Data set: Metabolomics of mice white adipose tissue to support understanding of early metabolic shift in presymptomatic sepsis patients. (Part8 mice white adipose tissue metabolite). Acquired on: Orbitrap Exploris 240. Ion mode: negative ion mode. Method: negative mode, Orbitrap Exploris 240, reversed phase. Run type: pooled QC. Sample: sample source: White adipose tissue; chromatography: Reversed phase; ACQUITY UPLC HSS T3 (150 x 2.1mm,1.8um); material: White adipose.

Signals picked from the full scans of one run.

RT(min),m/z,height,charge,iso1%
10.73,349.867,6.7e4,-,-
10.73,136.906,3.8e4,-,-
10.73,203.074,3.7e4,-,-
10.73,553.875,3.1e4,-,-
10.74,483.792,3.9e4,-,-
10.74,333.865,3.3e4,-,-
10.75,219.951,1.1e5,-,-
10.75,175.962,5.4e4,-,-
10.75,617.768,4.1e4,-,-
10.75,538.801,3.7e4,-,-
10.78,223.901,1.2e5,-,-
10.78,200.859,1.0e5,-,-
10.78,212.911,1.0e5,-,-
10.78,312.836,4.8e4,-,-
10.78,271.874,3.5e4,-,-
10.79,102.934,6.9e4,-,-
10.79,556.720,5.1e4,-,-
10.79,256.921,4.4e4,-,-
10.80,748.724,3.8e4,-,-
10.80,468.816,3.6e4,-,-
10.80,181.907,3.5e4,-,-
10.81,223.951,3.8e4,-,-
10.82,321.211,8.8e4,-,-
10.82,340.203,3.7e4,-,-
10.82,417.849,3.6e4,-,-
10.82,256.868,3.2e4,-,-
10.83,557.337,6.8e4,-,-
10.83,203.074,3.7e4,-,-
10.83,228.897,3.6e4,-,-
10.83,293.179,3.5e4,-,-
10.84,538.801,4.2e4,-,-
10.84,611.717,3.6e4,-,-
10.85,327.906,4.3e4,-,-
10.85,221.843,3.7e4,-,-
10.85,266.897,3.6e4,-,-
10.85,276.896,3.3e4,-,-
10.85,766.695,3.2e4,-,-
10.85,588.819,3.2e4,-,-
10.86,624.707,4.5e4,-,-
10.88,102.934,8.0e4,-,-
10.89,343.893,3.4e4,-,-
10.89,306.908,3.4e4,-,-
10.89,538.826,3.4e4,-,-
10.90,218.869,3.8e4,-,-
10.90,344.864,3.5e4,-,-
10.90,732.750,3.2e4,-,-
10.90,123.911,3.1e4,-,-
10.91,204.018,5.1e4,-,-
10.91,238.858,4.2e4,-,-
10.91,539.826,3.8e4,-,-
10.91,320.834,3.6e4,-,-
10.91,347.841,3.3e4,-,-
10.91,218.952,3.2e4,-,-
10.92,355.849,3.7e4,-,-
10.92,860.678,3.4e4,-,-
10.93,398.887,3.9e4,-,-
10.93,89.941,3.7e4,-,-
10.94,121.904,7.8e4,-,-
10.94,241.914,7.0e4,-,-
10.94,83.931,5.4e4,-,-
10.94,131.944,4.0e4,-,-
10.94,230.905,3.7e4,-,-
10.95,511.793,7.4e4,-,-
10.95,208.977,3.4e4,-,-
10.95,488.808,3.2e4,-,-
10.95,557.870,3.2e4,-,-
10.96,601.363,4.9e4,-,-
10.96,309.857,4.7e4,-,-
10.96,176.949,3.7e4,-,-
10.96,174.952,3.3e4,-,-
10.96,678.796,3.3e4,-,-
10.97,223.901,1.2e5,-,-
10.97,102.933,7.6e4,-,-
10.97,271.874,3.7e4,-,-
10.97,328.891,3.7e4,-,-
10.97,365.884,3.2e4,-,-
10.99,557.813,4.2e4,-,-
10.99,141.936,3.3e4,-,-
11.00,209.919,4.5e4,-,-
11.00,325.907,4.5e4,-,-
11.00,541.824,4.2e4,-,-
11.00,305.870,3.5e4,-,-
11.00,535.807,3.3e4,-,-
11.00,186.888,3.3e4,-,-
11.00,488.778,3.2e4,-,-
11.00,309.174,3.1e4,-,-
11.01,132.923,3.6e4,-,-
11.01,667.704,3.2e4,-,-
11.02,251.938,4.7e4,-,-
11.02,127.942,4.0e4,-,-
11.02,171.947,4.0e4,-,-
11.02,466.796,3.4e4,-,-
11.03,271.228,3.2e4,-,-
11.04,102.934,8.1e4,-,-
11.04,178.904,5.0e4,-,-
11.04,576.862,4.2e4,-,-
11.04,195.855,4.0e4,-,-
11.04,186.934,3.7e4,-,-
11.05,204.897,3.2e4,-,-
11.06,403.849,3.6e4,-,-
